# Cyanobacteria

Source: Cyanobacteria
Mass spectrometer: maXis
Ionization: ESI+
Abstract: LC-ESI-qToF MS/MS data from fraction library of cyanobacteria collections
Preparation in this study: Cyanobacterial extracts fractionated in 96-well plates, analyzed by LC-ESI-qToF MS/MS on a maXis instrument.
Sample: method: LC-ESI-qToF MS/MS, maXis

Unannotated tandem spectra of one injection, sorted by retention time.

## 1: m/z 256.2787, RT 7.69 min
88.9884 = 68% | 102.0910 = 71% | 125.0987 = 55% | 136.1330 = 62% | 137.0938 = 60% | 142.9412 = 58% | 150.9775 = 74% | 152.9871 = 60% | 162.9698 = 55% | 167.9130 = 54% | 170.0086 = 65% | 181.0801 = 68% | 187.0692 = 54% | 189.0918 = 67% | 189.1721 = 63% | 195.1349 = 67% | 214.0074 = 58% | 214.9126 = 94% | 215.0481 = 59% | 223.0929 = 55% | 237.2162 = 100% | 253.9410 = 56%

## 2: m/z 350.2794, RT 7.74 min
112.0279 = 77% | 117.0834 = 20% | 130.9996 = 61% | 162.1040 = 24% | 195.1715 = 27% | 197.0193 = 22% | 209.1950 = 21% | 223.0464 = 56% | 231.1417 = 100% | 233.1318 = 22% | 239.2437 = 22% | 266.3174 = 21% | 282.9055 = 23% | 295.1908 = 97% | 311.9318 = 21% | 313.1915 = 48% | 313.2693 = 54% | 313.7342 = 26% | 314.2032 = 35% | 314.2745 = 33% | 345.8089 = 25% | 348.2523 = 24%

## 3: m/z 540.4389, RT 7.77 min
130.9994 = 10% | 159.0804 = 6% | 210.1266 = 21% | 223.0394 = 10% | 239.1699 = 6% | 253.1075 = 6% | 273.1808 = 6% | 336.2502 = 6% | 345.2096 = 23% | 350.2557 = 17% | 350.7614 = 6% | 375.2634 = 100% | 375.7680 = 62% | 376.2693 = 25% | 377.7744 = 6% | 387.2430 = 6% | 403.2781 = 18% | 404.2844 = 8% | 465.2575 = 8% | 482.3496 = 7% | 537.2997 = 8% | 538.3284 = 11%

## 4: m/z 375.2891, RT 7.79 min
112.0289 = 51% | 131.0007 = 100% | 142.0218 = 38% | 210.1261 = 99% | 211.1236 = 47% | 219.1182 = 39% | 224.0481 = 37% | 256.1464 = 71% | 271.2484 = 38% | 286.2368 = 41% | 295.1960 = 52% | 313.2009 = 47% | 326.9359 = 38% | 331.2130 = 58% | 336.7502 = 38% | 340.7321 = 42% | 345.2057 = 84% | 346.2119 = 38% | 360.1947 = 38% | 361.3288 = 36% | 363.2902 = 37% | 373.1214 = 36%

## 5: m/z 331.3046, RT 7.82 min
95.0857 = 14% | 109.1006 = 15% | 123.1166 = 9% | 127.1418 = 7% | 137.1302 = 19% | 142.9270 = 9% | 151.1464 = 8% | 197.0898 = 9% | 220.9518 = 7% | 221.2236 = 16% | 237.1582 = 8% | 239.2350 = 73% | 240.2402 = 20% | 256.2683 = 7% | 257.2430 = 11% | 258.2491 = 9% | 311.2478 = 8% | 312.7419 = 8% | 313.2723 = 100% | 314.2801 = 7% | 315.2000 = 6%

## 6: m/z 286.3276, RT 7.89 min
220.9372 = 100% | 225.0775 = 46% | 225.1850 = 53% | 227.0915 = 55% | 241.1133 = 53% | 244.1546 = 82% | 284.3312 = 48%

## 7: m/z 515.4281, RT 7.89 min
112.0238 = 14% | 113.0235 = 5% | 131.0035 = 11% | 198.0047 = 5% | 203.1347 = 6% | 223.0491 = 17% | 231.1405 = 29% | 240.1531 = 5% | 241.0979 = 5% | 295.1916 = 14% | 313.2028 = 11% | 313.7567 = 6% | 315.2038 = 5% | 350.2569 = 100% | 350.7616 = 61% | 351.7655 = 5% | 352.1795 = 5% | 352.2514 = 9% | 370.7774 = 9% | 387.2402 = 17% | 513.3101 = 7% | 513.3567 = 6%

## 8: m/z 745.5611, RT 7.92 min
295.1929 = 97% | 296.1955 = 15% | 313.2024 = 49% | 313.2662 = 6% | 314.2062 = 5% | 331.2128 = 16% | 339.2200 = 12% | 351.2181 = 6% | 353.2644 = 12% | 369.2291 = 13% | 370.2281 = 7% | 387.2420 = 5% | 411.2707 = 8% | 412.2742 = 6% | 415.2358 = 100% | 416.2395 = 25% | 625.4658 = 9% | 626.4782 = 6% | 699.5075 = 50% | 700.5139 = 9% | 701.5161 = 14% | 743.4431 = 6%

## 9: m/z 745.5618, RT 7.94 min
295.1932 = 100% | 296.1935 = 10% | 313.2018 = 43% | 314.2075 = 7% | 331.2107 = 8% | 332.2118 = 5% | 351.2198 = 5% | 353.2643 = 11% | 369.2344 = 11% | 370.2339 = 7% | 388.2486 = 5% | 411.2662 = 19% | 415.2327 = 74% | 416.2368 = 15% | 417.2323 = 5% | 419.2234 = 6% | 421.2458 = 5% | 433.2412 = 9% | 625.4657 = 7% | 699.5096 = 25% | 700.5049 = 13% | 743.5723 = 5%

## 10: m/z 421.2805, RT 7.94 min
184.0809 = 5% | 187.1259 = 5% | 221.1020 = 4% | 263.1407 = 4% | 299.1818 = 4% | 313.6814 = 4% | 317.2092 = 6% | 327.1799 = 5% | 351.0920 = 4% | 351.2748 = 6% | 353.2631 = 100% | 354.2673 = 23% | 355.2679 = 7% | 373.2126 = 4% | 375.2461 = 7% | 379.2624 = 5% | 380.7016 = 5% | 382.2099 = 4% | 419.1865 = 3% | 419.7589 = 5%

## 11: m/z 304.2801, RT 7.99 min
103.0505 = 85% | 109.0991 = 85% | 115.8465 = 100% | 145.0981 = 75% | 166.9858 = 66% | 203.1798 = 75% | 244.1449 = 77% | 290.2478 = 79% | 302.1297 = 98%

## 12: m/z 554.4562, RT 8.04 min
112.0261 = 13% | 131.0006 = 5% | 136.1168 = 3% | 153.1280 = 5% | 191.1831 = 3% | 198.1248 = 3% | 223.0467 = 21% | 224.0460 = 4% | 244.1499 = 20% | 265.2540 = 3% | 321.2079 = 13% | 322.2133 = 4% | 339.2194 = 10% | 340.2217 = 4% | 375.2660 = 3% | 376.2721 = 100% | 376.7749 = 55% | 377.2736 = 10% | 378.2647 = 6% | 395.2480 = 4% | 396.7816 = 4% | 413.2655 = 3%

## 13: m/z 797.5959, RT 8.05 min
131.0060 = 5% | 177.0055 = 5% | 214.0976 = 5% | 225.1638 = 6% | 304.2472 = 5% | 321.2093 = 100% | 322.2141 = 17% | 323.2160 = 7% | 339.2213 = 29% | 340.2239 = 16% | 365.2324 = 5% | 379.2799 = 16% | 395.2472 = 14% | 396.2502 = 12% | 406.2307 = 5% | 425.2419 = 5% | 441.2532 = 82% | 442.2570 = 25% | 659.5067 = 9% | 751.5368 = 5% | 752.5344 = 8% | 795.4719 = 5%

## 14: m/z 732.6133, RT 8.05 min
244.1491 = 4% | 376.2731 = 12% | 376.7740 = 7% | 377.2754 = 2% | 379.2818 = 100% | 380.2843 = 13% | 554.4200 = 8% | 554.9216 = 5% | 555.4216 = 3%

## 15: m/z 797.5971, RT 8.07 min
206.1153 = 7% | 243.1104 = 7% | 321.2105 = 100% | 322.2116 = 23% | 323.2054 = 9% | 339.2193 = 43% | 340.2209 = 10% | 371.1736 = 7% | 377.2402 = 8% | 395.2437 = 16% | 437.2912 = 10% | 439.2984 = 10% | 441.2510 = 96% | 442.2554 = 45% | 443.2158 = 7% | 443.2592 = 10% | 445.2363 = 7% | 524.3456 = 9% | 659.4991 = 7% | 751.5491 = 22% | 753.5145 = 7% | 795.4596 = 13%

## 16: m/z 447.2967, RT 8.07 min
120.0921 = 6% | 133.0964 = 8% | 153.0855 = 6% | 162.9748 = 8% | 209.1322 = 7% | 212.0407 = 6% | 223.0542 = 7% | 326.2058 = 6% | 327.1663 = 7% | 349.2493 = 7% | 353.2630 = 8% | 365.6927 = 6% | 367.2434 = 6% | 376.2652 = 6% | 379.2011 = 7% | 379.2801 = 100% | 380.2827 = 36% | 382.2925 = 7% | 385.1425 = 6% | 386.3034 = 6% | 405.2725 = 6% | 445.2923 = 6%

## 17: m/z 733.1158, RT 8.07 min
244.1478 = 4% | 376.2725 = 12% | 376.7734 = 6% | 377.2725 = 3% | 379.2816 = 100% | 380.2848 = 17% | 381.2888 = 2% | 554.4181 = 9% | 554.9248 = 7% | 555.4200 = 3%

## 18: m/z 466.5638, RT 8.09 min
128.9705 = 58% | 185.1333 = 66% | 207.9624 = 66% | 208.0313 = 57% | 242.2869 = 100% | 244.1262 = 77% | 250.1020 = 83% | 265.1306 = 63% | 293.7167 = 77% | 307.2017 = 68% | 310.1039 = 69% | 319.1946 = 75% | 327.2310 = 60% | 329.0626 = 85% | 332.2075 = 66% | 335.2034 = 74% | 355.1846 = 58% | 423.9048 = 66% | 427.1483 = 75% | 439.1022 = 63% | 463.3080 = 68% | 464.4225 = 86%

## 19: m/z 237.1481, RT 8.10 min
97.0684 = 7% | 111.1144 = 7% | 121.0997 = 7% | 122.1093 = 10% | 131.0014 = 38% | 132.9931 = 8% | 140.0458 = 7% | 149.0091 = 11% | 149.1319 = 8% | 162.0994 = 7% | 165.1622 = 9% | 194.9857 = 8% | 197.9176 = 9% | 198.1260 = 100% | 207.1308 = 48% | 209.0159 = 8% | 216.8116 = 8% | 225.1398 = 8% | 227.1241 = 10% | 235.0996 = 10% | 235.1275 = 15% | 235.2111 = 8%

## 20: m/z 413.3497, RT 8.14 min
95.0862 = 28% | 143.1243 = 27% | 156.0397 = 26% | 229.1470 = 30% | 305.2474 = 35% | 321.2050 = 28% | 323.2214 = 25% | 331.1089 = 24% | 339.2212 = 41% | 375.2924 = 26% | 376.2710 = 100% | 376.7797 = 48% | 377.7796 = 26% | 383.2577 = 23% | 383.7699 = 24% | 386.2755 = 25% | 392.2560 = 27% | 394.1741 = 24% | 396.7904 = 25% | 397.3337 = 24% | 411.2216 = 31% | 411.2672 = 28%

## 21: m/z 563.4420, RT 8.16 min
111.1156 = 20% | 209.1090 = 15% | 247.2443 = 14% | 265.2506 = 65% | 337.1798 = 18% | 339.2858 = 71% | 357.2977 = 65% | 384.2555 = 50% | 385.2584 = 100% | 385.7595 = 81% | 386.2571 = 55% | 386.7594 = 19% | 411.2161 = 51% | 412.2202 = 15% | 413.2194 = 47% | 415.2087 = 23% | 419.2118 = 15% | 547.3756 = 17% | 548.4371 = 15% | 561.3170 = 17% | 561.3546 = 19% | 561.4037 = 23%

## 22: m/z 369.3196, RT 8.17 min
95.0823 = 74% | 136.1120 = 69% | 141.0508 = 66% | 166.0738 = 72% | 172.0934 = 74% | 174.0992 = 61% | 175.1065 = 62% | 208.0741 = 67% | 223.1461 = 84% | 229.1591 = 100% | 232.8526 = 66% | 236.1534 = 62% | 237.1638 = 66% | 283.2307 = 77% | 310.1842 = 61% | 315.1888 = 84% | 339.2931 = 77% | 340.2873 = 69% | 342.2581 = 67% | 348.2714 = 84% | 351.2939 = 77% | 367.2725 = 62%

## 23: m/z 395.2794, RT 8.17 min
130.9999 = 9% | 137.1332 = 7% | 149.0078 = 6% | 149.1293 = 9% | 187.1370 = 6% | 207.1679 = 9% | 244.1508 = 10% | 245.2271 = 9% | 264.2372 = 10% | 279.1623 = 6% | 280.2601 = 8% | 305.0249 = 7% | 305.2449 = 7% | 307.2650 = 9% | 321.2069 = 31% | 339.2264 = 12% | 357.2277 = 8% | 376.2726 = 100% | 376.7745 = 48% | 377.2708 = 23% | 379.2798 = 15% | 393.2047 = 12%

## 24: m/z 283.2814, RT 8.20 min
93.0666 = 15% | 95.0783 = 16% | 100.0769 = 38% | 123.1157 = 16% | 149.1400 = 18% | 155.1407 = 17% | 164.1494 = 16% | 167.1733 = 15% | 169.1270 = 19% | 170.1484 = 21% | 191.1783 = 24% | 192.1802 = 15% | 209.1913 = 32% | 210.1861 = 16% | 212.1997 = 45% | 223.2084 = 22% | 240.2327 = 16% | 247.2402 = 40% | 265.2503 = 63% | 266.2558 = 41% | 269.1901 = 15% | 283.2801 = 100%

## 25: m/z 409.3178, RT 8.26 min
145.0476 = 38% | 169.1039 = 40% | 178.0953 = 38% | 183.0134 = 42% | 223.1045 = 53% | 227.1959 = 38% | 236.1565 = 39% | 260.8923 = 38% | 265.2531 = 61% | 309.1581 = 49% | 322.2133 = 43% | 336.1735 = 100% | 337.1804 = 63% | 352.6905 = 40% | 353.1953 = 48% | 354.1849 = 46% | 368.2842 = 48% | 369.7800 = 46% | 376.7692 = 40% | 386.2600 = 40% | 407.1826 = 60% | 407.2712 = 79%

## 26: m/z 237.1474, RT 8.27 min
73.9429 = 6% | 107.0897 = 8% | 109.0948 = 6% | 112.9857 = 6% | 121.1018 = 9% | 131.0000 = 49% | 133.0159 = 10% | 149.1269 = 8% | 161.0014 = 8% | 162.9721 = 8% | 183.9192 = 10% | 187.1371 = 9% | 198.0827 = 9% | 198.1245 = 100% | 198.2313 = 9% | 199.0306 = 7% | 201.8003 = 9% | 207.1308 = 61% | 208.1341 = 8% | 209.0136 = 9% | 216.1339 = 7% | 235.1282 = 13%

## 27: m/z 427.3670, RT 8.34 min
111.1163 = 24% | 163.0228 = 23% | 169.0572 = 25% | 188.9946 = 27% | 199.1568 = 21% | 226.9508 = 76% | 249.1990 = 24% | 280.8940 = 29% | 293.0923 = 23% | 325.1707 = 26% | 340.1806 = 24% | 341.4152 = 22% | 342.1768 = 31% | 355.4016 = 24% | 356.2726 = 22% | 367.2214 = 35% | 370.2621 = 24% | 380.7096 = 26% | 394.3557 = 23% | 405.2838 = 25% | 407.3017 = 25% | 425.2847 = 100%

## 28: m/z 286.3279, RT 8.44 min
95.0782 = 31% | 112.0749 = 32% | 113.0590 = 34% | 157.9547 = 30% | 172.0278 = 38% | 184.8782 = 32% | 196.1235 = 35% | 211.1363 = 39% | 213.2474 = 34% | 218.1170 = 31% | 220.9371 = 33% | 227.1263 = 74% | 229.1134 = 31% | 236.1377 = 45% | 237.1419 = 42% | 244.9845 = 34% | 267.1689 = 32% | 269.8890 = 33% | 284.1554 = 30% | 284.2651 = 31% | 284.2949 = 100% | 284.3288 = 57%

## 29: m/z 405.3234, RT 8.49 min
138.0906 = 80% | 155.0941 = 51% | 185.9764 = 51% | 211.1027 = 47% | 278.1891 = 61% | 289.0858 = 50% | 295.0998 = 50% | 309.1618 = 47% | 310.6859 = 57% | 338.2457 = 46% | 341.1326 = 46% | 360.6556 = 52% | 362.1919 = 61% | 368.8509 = 79% | 369.2103 = 76% | 376.7595 = 47% | 393.2505 = 49% | 396.2581 = 68% | 402.2849 = 100% | 402.3366 = 94% | 403.2427 = 60% | 403.2704 = 90%

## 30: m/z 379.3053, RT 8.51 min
95.0842 = 56% | 106.9951 = 60% | 149.0928 = 63% | 172.1142 = 58% | 175.0774 = 56% | 197.0307 = 74% | 203.1398 = 57% | 206.2550 = 58% | 239.8471 = 52% | 245.1155 = 57% | 245.9984 = 69% | 273.2556 = 78% | 301.1337 = 57% | 316.1293 = 56% | 338.2343 = 53% | 340.3716 = 57% | 356.2724 = 59% | 357.7769 = 55% | 360.2168 = 63% | 365.3040 = 75% | 377.2094 = 56% | 377.2635 = 100%

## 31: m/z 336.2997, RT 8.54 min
58.9496 = 19% | 132.9997 = 19% | 133.9378 = 20% | 178.1289 = 100% | 183.7921 = 20% | 187.1328 = 46% | 196.1389 = 43% | 205.1416 = 22% | 210.8681 = 22% | 236.1593 = 21% | 255.2679 = 20% | 261.9089 = 23% | 269.1410 = 20% | 279.2097 = 23% | 281.2105 = 38% | 282.2097 = 21% | 284.0919 = 21% | 295.2052 = 24% | 299.2180 = 27% | 317.3098 = 22% | 321.2847 = 20% | 334.2742 = 22%

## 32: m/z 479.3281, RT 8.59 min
95.0844 = 27% | 184.0653 = 27% | 223.1376 = 30% | 276.1813 = 32% | 279.2088 = 28% | 283.2648 = 26% | 286.3179 = 24% | 290.1633 = 27% | 294.1401 = 27% | 326.2205 = 29% | 336.7981 = 24% | 339.2907 = 45% | 340.2893 = 35% | 350.2807 = 30% | 355.2112 = 25% | 367.2792 = 37% | 378.2100 = 27% | 401.2544 = 100% | 402.2561 = 64% | 410.2403 = 28% | 416.2689 = 25% | 477.3038 = 27%

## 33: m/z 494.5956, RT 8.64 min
140.0669 = 76% | 199.1991 = 63% | 209.9935 = 61% | 237.8479 = 67% | 242.2854 = 73% | 243.2809 = 67% | 277.2038 = 69% | 280.0909 = 85% | 282.9093 = 63% | 288.9165 = 66% | 301.6798 = 97% | 319.1837 = 64% | 333.1875 = 67% | 339.1062 = 64% | 410.2033 = 73% | 440.7132 = 75% | 459.8227 = 82% | 467.8770 = 61% | 474.7429 = 67% | 474.8079 = 64% | 491.2281 = 69% | 492.2741 = 100%

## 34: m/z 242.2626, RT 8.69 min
107.9627 = 84% | 108.0992 = 71% | 111.1101 = 96% | 121.1039 = 75% | 128.9568 = 90% | 132.9012 = 82% | 132.9631 = 69% | 144.1405 = 71% | 162.9721 = 75% | 163.0763 = 88% | 170.9595 = 78% | 177.1615 = 75% | 180.9861 = 94% | 185.0356 = 92% | 195.1718 = 92% | 197.1929 = 73% | 200.1778 = 86% | 207.1479 = 100% | 217.1368 = 84% | 226.0753 = 69% | 237.1087 = 69%

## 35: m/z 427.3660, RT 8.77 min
90.9954 = 32% | 156.9463 = 33% | 169.1533 = 32% | 172.0466 = 36% | 177.1088 = 29% | 199.0336 = 33% | 209.2244 = 33% | 216.0504 = 36% | 226.9470 = 64% | 230.9526 = 32% | 263.2124 = 31% | 271.1404 = 38% | 275.9265 = 33% | 325.2444 = 38% | 359.2085 = 42% | 381.2735 = 100% | 385.1719 = 42% | 408.7619 = 34% | 412.3147 = 30% | 424.9260 = 40% | 425.2405 = 39% | 425.2902 = 56%

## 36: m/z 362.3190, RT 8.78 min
150.1326 = 44% | 158.9607 = 97% | 161.1556 = 41% | 191.0345 = 44% | 191.1693 = 56% | 198.0017 = 38% | 209.1553 = 46% | 226.9501 = 100% | 227.1782 = 41% | 241.0914 = 40% | 253.1931 = 42% | 280.2245 = 46% | 286.3184 = 39% | 288.1190 = 45% | 295.1614 = 40% | 305.1675 = 40% | 319.7604 = 50% | 323.7159 = 47% | 324.1924 = 47% | 325.2109 = 38% | 329.1674 = 48% | 349.2345 = 41%

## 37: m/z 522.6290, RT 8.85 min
169.1013 = 48% | 170.9908 = 64% | 223.0569 = 59% | 229.1441 = 68% | 230.0428 = 69% | 237.1884 = 65% | 242.9550 = 48% | 252.8730 = 57% | 261.1592 = 60% | 320.8642 = 49% | 339.2931 = 64% | 384.2014 = 47% | 388.1713 = 53% | 391.2516 = 47% | 425.1347 = 100% | 428.7990 = 71% | 438.2181 = 47% | 453.1804 = 48% | 481.5407 = 77% | 518.9720 = 68% | 519.3735 = 53% | 520.5844 = 67%

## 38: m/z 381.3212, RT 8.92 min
112.0268 = 23% | 122.0917 = 18% | 152.0579 = 23% | 156.0549 = 19% | 156.9537 = 23% | 215.0480 = 22% | 245.1486 = 31% | 247.1489 = 23% | 264.1852 = 19% | 293.0144 = 25% | 310.6825 = 23% | 324.2296 = 19% | 337.2545 = 21% | 337.6969 = 20% | 340.0711 = 19% | 340.6806 = 22% | 347.1783 = 20% | 348.7733 = 20% | 366.7820 = 19% | 378.2917 = 35% | 378.7862 = 25% | 379.2787 = 100%

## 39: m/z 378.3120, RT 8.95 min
107.9647 = 62% | 112.0246 = 68% | 123.1141 = 55% | 131.0002 = 62% | 202.1001 = 62% | 206.1036 = 70% | 223.0420 = 82% | 237.0933 = 68% | 245.1501 = 76% | 257.2371 = 56% | 291.1942 = 69% | 301.1493 = 59% | 321.2198 = 79% | 323.2340 = 100% | 335.1957 = 66% | 336.3555 = 61% | 341.2968 = 55% | 356.7726 = 62% | 359.3043 = 58% | 361.2527 = 75% | 376.1643 = 65% | 376.7938 = 63%

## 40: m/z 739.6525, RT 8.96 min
115.0487 = 5% | 226.9486 = 6% | 236.1564 = 7% | 237.1362 = 5% | 239.2465 = 5% | 245.1532 = 7% | 338.2416 = 6% | 346.2092 = 6% | 379.2765 = 8% | 381.2965 = 100% | 382.2960 = 16% | 526.2289 = 5% | 554.2981 = 6% | 557.4374 = 6% | 558.4388 = 6% | 618.3720 = 6% | 691.3657 = 5% | 707.9858 = 6% | 723.4507 = 5% | 725.4465 = 5% | 735.4271 = 8% | 736.5005 = 5%

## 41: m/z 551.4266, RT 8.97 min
141.1337 = 45% | 185.1007 = 44% | 217.0695 = 47% | 229.1532 = 49% | 239.1543 = 46% | 271.1631 = 44% | 277.1509 = 50% | 287.1500 = 54% | 371.6810 = 46% | 373.7790 = 47% | 392.1657 = 49% | 444.2427 = 48% | 457.7084 = 61% | 461.2724 = 49% | 491.7755 = 53% | 493.8256 = 48% | 505.2767 = 47% | 542.7988 = 57% | 545.1430 = 48% | 549.3349 = 100% | 549.3698 = 56% | 549.4097 = 55%

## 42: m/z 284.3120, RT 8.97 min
100.0758 = 38% | 102.0849 = 38% | 116.1053 = 100% | 137.8802 = 37% | 139.1099 = 35% | 150.1495 = 40% | 163.1526 = 46% | 167.1401 = 36% | 195.9735 = 40% | 197.0896 = 37% | 217.1223 = 40% | 245.1534 = 56% | 252.0856 = 36% | 265.2597 = 93% | 266.2433 = 35% | 268.2964 = 39%

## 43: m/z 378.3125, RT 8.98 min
109.1032 = 68% | 129.0676 = 75% | 137.0541 = 67% | 137.0960 = 86% | 189.0069 = 75% | 191.9846 = 75% | 193.0865 = 70% | 207.0993 = 82% | 242.9210 = 61% | 245.1565 = 79% | 255.0235 = 63% | 268.2704 = 67% | 294.8706 = 77% | 303.2931 = 77% | 317.1709 = 63% | 337.1739 = 84% | 341.3062 = 88% | 349.7775 = 86% | 357.1865 = 100% | 368.2165 = 72% | 376.2071 = 70% | 376.3345 = 70%

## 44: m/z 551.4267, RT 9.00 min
78.9967 = 84% | 97.0487 = 67% | 111.0409 = 59% | 139.0488 = 59% | 165.0570 = 100% | 189.0972 = 59% | 217.0812 = 77% | 239.1315 = 85% | 250.1397 = 59% | 268.0422 = 72% | 280.1477 = 64% | 292.1292 = 67% | 295.1578 = 80% | 393.2385 = 72% | 395.2104 = 71% | 447.0704 = 74% | 482.2837 = 71% | 485.3219 = 79% | 504.3098 = 71% | 506.2201 = 61% | 548.3262 = 72% | 549.2448 = 61%

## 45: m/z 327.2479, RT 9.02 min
111.1121 = 47% | 134.9996 = 37% | 139.1121 = 42% | 151.0653 = 52% | 168.9641 = 48% | 200.1721 = 46% | 213.1460 = 39% | 215.0243 = 40% | 249.2431 = 38% | 265.1691 = 38% | 266.2639 = 41% | 271.1694 = 40% | 284.2920 = 100% | 285.2997 = 36% | 286.3051 = 78% | 294.1800 = 37% | 297.1440 = 43% | 301.1406 = 42% | 304.1877 = 61% | 325.1560 = 44% | 325.1865 = 42% | 325.2681 = 46%

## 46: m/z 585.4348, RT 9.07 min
158.9548 = 44% | 179.1114 = 52% | 180.0610 = 47% | 187.1127 = 63% | 225.0531 = 44% | 226.9471 = 100% | 364.2021 = 48% | 382.8490 = 51% | 407.1898 = 45% | 422.1812 = 45% | 427.1893 = 45% | 427.2670 = 60% | 434.6799 = 50% | 473.2048 = 52% | 493.6973 = 44% | 495.2552 = 57% | 539.9647 = 45% | 547.3759 = 44% | 568.7443 = 54% | 582.9020 = 69% | 583.3035 = 76% | 583.3805 = 51%

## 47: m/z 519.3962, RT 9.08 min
127.1506 = 71% | 152.9796 = 62% | 155.0941 = 69% | 158.9626 = 58% | 161.1302 = 65% | 165.0496 = 71% | 177.1140 = 54% | 217.0519 = 55% | 258.1703 = 51% | 296.1537 = 76% | 307.2365 = 52% | 334.3475 = 60% | 381.2966 = 79% | 382.2948 = 52% | 383.3110 = 69% | 443.2648 = 100% | 444.2302 = 67% | 477.8357 = 61% | 496.7889 = 68% | 502.3228 = 58% | 517.3763 = 86% | 517.4495 = 55%

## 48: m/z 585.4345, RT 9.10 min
226.9173 = 20% | 226.9511 = 100% | 230.0219 = 21% | 230.8921 = 21% | 303.1651 = 24% | 371.2210 = 24% | 401.2080 = 19% | 408.2953 = 21% | 418.2608 = 19% | 426.6838 = 19% | 472.7421 = 20% | 479.8483 = 20% | 480.8319 = 20% | 500.7364 = 19% | 511.2529 = 20% | 517.6722 = 20% | 569.6755 = 21% | 582.4703 = 26% | 583.2757 = 28% | 583.3260 = 34% | 583.3666 = 31% | 583.3788 = 44%

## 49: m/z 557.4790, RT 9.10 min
103.0161 = 10% | 155.1066 = 9% | 163.1401 = 10% | 192.0399 = 10% | 208.1377 = 10% | 245.1599 = 33% | 246.1581 = 9% | 323.2263 = 44% | 324.2289 = 16% | 341.7874 = 9% | 377.2764 = 10% | 378.2878 = 100% | 378.7862 = 39% | 379.3370 = 11% | 379.8178 = 10% | 381.3010 = 25% | 415.2711 = 27% | 443.2490 = 10% | 480.2121 = 13% | 542.1967 = 13% | 555.3316 = 17% | 555.3843 = 15%

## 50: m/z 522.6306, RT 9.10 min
56.0537 = 55% | 138.1281 = 79% | 179.0690 = 68% | 181.0453 = 60% | 237.1550 = 60% | 246.0520 = 54% | 274.1804 = 58% | 309.1654 = 51% | 316.1865 = 54% | 323.2199 = 100% | 324.2605 = 62% | 325.2289 = 62% | 352.2202 = 55% | 383.2895 = 58% | 387.2776 = 62% | 409.2249 = 60% | 423.3807 = 53% | 443.2675 = 52% | 478.4193 = 60% | 519.3210 = 54% | 519.3680 = 58% | 520.3639 = 68%

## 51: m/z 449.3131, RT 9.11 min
95.0805 = 5% | 109.1017 = 7% | 167.0708 = 5% | 168.0601 = 8% | 179.1009 = 6% | 184.9817 = 5% | 192.8323 = 5% | 268.1402 = 6% | 320.2528 = 5% | 327.2132 = 5% | 378.2833 = 5% | 379.2843 = 5% | 381.2961 = 100% | 382.2983 = 36% | 383.3093 = 10% | 391.2916 = 6% | 403.2793 = 7% | 405.2555 = 5% | 407.2544 = 5% | 422.3288 = 5% | 431.3091 = 8% | 447.2755 = 7%

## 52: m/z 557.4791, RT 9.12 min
112.0267 = 7% | 115.1342 = 7% | 130.9984 = 14% | 163.0839 = 7% | 217.1485 = 7% | 223.0494 = 13% | 229.1621 = 7% | 245.1097 = 9% | 245.1563 = 35% | 246.1609 = 7% | 247.1581 = 7% | 277.1077 = 7% | 288.9148 = 8% | 323.2214 = 23% | 341.2345 = 9% | 367.1210 = 8% | 378.2853 = 100% | 378.7920 = 33% | 379.2910 = 14% | 379.7838 = 8% | 381.2843 = 10% | 481.2263 = 10%

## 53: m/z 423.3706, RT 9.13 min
107.0835 = 58% | 143.0815 = 71% | 147.9867 = 51% | 155.0866 = 82% | 163.1449 = 59% | 167.0422 = 67% | 171.0818 = 46% | 189.1217 = 47% | 197.1286 = 51% | 214.9924 = 58% | 229.1380 = 72% | 243.0947 = 59% | 245.1502 = 51% | 249.2621 = 49% | 251.1605 = 57% | 260.0668 = 51% | 288.9097 = 49% | 311.6723 = 54% | 343.2235 = 49% | 381.2966 = 100% | 405.2440 = 53% | 421.3212 = 49%

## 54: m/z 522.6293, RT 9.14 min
109.0948 = 80% | 191.1058 = 75% | 239.9274 = 73% | 255.1728 = 79% | 271.1597 = 68% | 277.2204 = 80% | 311.8937 = 77% | 339.2772 = 91% | 348.3828 = 73% | 377.1935 = 96% | 381.3121 = 86% | 395.2973 = 91% | 432.4252 = 79% | 435.5183 = 70% | 443.2633 = 93% | 461.3134 = 71% | 483.2274 = 79% | 485.2208 = 80% | 491.3472 = 70% | 496.8463 = 100% | 519.3212 = 89% | 519.7930 = 80%

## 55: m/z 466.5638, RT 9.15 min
143.0838 = 96% | 156.1740 = 75% | 183.9649 = 100% | 197.9789 = 81% | 214.2516 = 94% | 226.9678 = 77% | 255.1027 = 98% | 278.1123 = 71% | 301.0612 = 87% | 339.3039 = 81% | 341.2461 = 71% | 341.3012 = 94% | 355.3191 = 83% | 419.2904 = 73% | 424.3510 = 77% | 427.3047 = 73% | 434.7499 = 83% | 442.8297 = 73% | 445.3620 = 71% | 446.3622 = 90% | 455.2458 = 81% | 464.2715 = 79%

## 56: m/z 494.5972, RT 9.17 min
125.0629 = 63% | 139.0768 = 48% | 187.9464 = 63% | 221.1644 = 65% | 226.9468 = 52% | 231.1548 = 68% | 242.2842 = 57% | 243.1007 = 57% | 255.2171 = 70% | 266.2560 = 49% | 270.3192 = 49% | 275.1826 = 48% | 288.9174 = 74% | 295.1814 = 51% | 340.3092 = 52% | 381.2961 = 82% | 457.3971 = 52% | 468.8156 = 60% | 478.3705 = 67% | 491.8058 = 63% | 492.3842 = 100% | 492.8171 = 67%

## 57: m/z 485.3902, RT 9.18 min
153.0902 = 41% | 161.1477 = 43% | 164.1149 = 46% | 173.1236 = 49% | 179.0659 = 51% | 204.1224 = 43% | 225.1096 = 42% | 226.9498 = 41% | 279.2054 = 43% | 315.7083 = 48% | 323.2238 = 78% | 324.2345 = 44% | 329.1524 = 42% | 341.2326 = 57% | 358.2401 = 45% | 385.2356 = 45% | 421.2775 = 46% | 430.2755 = 47% | 443.2615 = 100% | 444.2687 = 97% | 457.8314 = 49% | 482.5316 = 45%

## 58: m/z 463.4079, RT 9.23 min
137.0610 = 14% | 139.0710 = 14% | 145.1147 = 13% | 163.1474 = 13% | 168.0624 = 15% | 182.0963 = 13% | 199.0053 = 14% | 209.1234 = 14% | 219.1386 = 12% | 249.1552 = 16% | 319.2120 = 14% | 329.2500 = 14% | 331.2719 = 15% | 341.3234 = 13% | 343.3365 = 25% | 347.1394 = 14% | 363.2149 = 13% | 385.3406 = 20% | 416.2151 = 13% | 428.3575 = 17% | 445.3622 = 100% | 446.3669 = 28%

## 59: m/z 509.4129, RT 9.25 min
133.0941 = 82% | 152.0505 = 100% | 155.0471 = 81% | 201.0661 = 74% | 225.1398 = 69% | 231.0342 = 68% | 285.2343 = 90% | 350.1835 = 89% | 359.2170 = 81% | 375.3171 = 76% | 385.2089 = 94% | 405.2885 = 71% | 417.3859 = 68% | 421.2373 = 92% | 465.3495 = 74% | 467.3610 = 68% | 469.2906 = 65% | 470.2914 = 71% | 474.3704 = 71% | 506.5562 = 71% | 507.3447 = 100% | 507.7973 = 79%

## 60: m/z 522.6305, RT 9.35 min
111.0473 = 50% | 161.0243 = 40% | 167.0991 = 38% | 183.1078 = 38% | 186.0145 = 42% | 197.0674 = 43% | 214.1588 = 43% | 222.1456 = 43% | 270.3140 = 49% | 351.3877 = 42% | 355.9353 = 46% | 361.6847 = 44% | 369.1760 = 44% | 385.2370 = 100% | 395.2741 = 39% | 424.6635 = 39% | 426.2358 = 41% | 445.7336 = 43% | 479.2640 = 58% | 485.8047 = 43% | 519.3213 = 49% | 520.5764 = 42%

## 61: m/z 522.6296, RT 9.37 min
177.1085 = 53% | 197.1257 = 63% | 241.1682 = 55% | 265.1659 = 53% | 293.1755 = 54% | 295.2703 = 61% | 359.2467 = 71% | 388.8543 = 64% | 418.1948 = 64% | 421.3265 = 53% | 424.2157 = 53% | 437.7097 = 53% | 443.3659 = 55% | 479.2697 = 100% | 479.9563 = 54% | 485.3510 = 54% | 487.7623 = 59% | 494.4975 = 55% | 498.2534 = 55% | 520.3338 = 70% | 520.3796 = 64% | 520.5793 = 73%

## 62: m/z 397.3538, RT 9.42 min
145.1101 = 89% | 148.1177 = 80% | 151.0705 = 84% | 155.1091 = 77% | 168.9877 = 74% | 195.0192 = 84% | 263.0801 = 85% | 295.0110 = 84% | 308.3436 = 79% | 310.1952 = 72% | 310.9739 = 100% | 311.1985 = 93% | 326.8533 = 72% | 326.9397 = 74% | 328.1139 = 72% | 347.2030 = 89% | 348.7103 = 75% | 372.2072 = 75% | 393.2823 = 77% | 394.2223 = 82% | 394.4317 = 98% | 395.3313 = 82%

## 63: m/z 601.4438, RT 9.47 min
121.0974 = 71% | 133.0963 = 56% | 163.1094 = 48% | 226.9473 = 70% | 321.2352 = 51% | 337.2287 = 55% | 347.0951 = 56% | 359.2206 = 57% | 403.2393 = 52% | 433.1251 = 57% | 445.2249 = 50% | 535.4019 = 80% | 549.4079 = 50% | 550.8411 = 49% | 583.3518 = 50% | 587.8305 = 50% | 598.3734 = 63% | 598.8701 = 57% | 599.3446 = 75% | 599.3878 = 95% | 599.4283 = 100% | 599.8664 = 65%
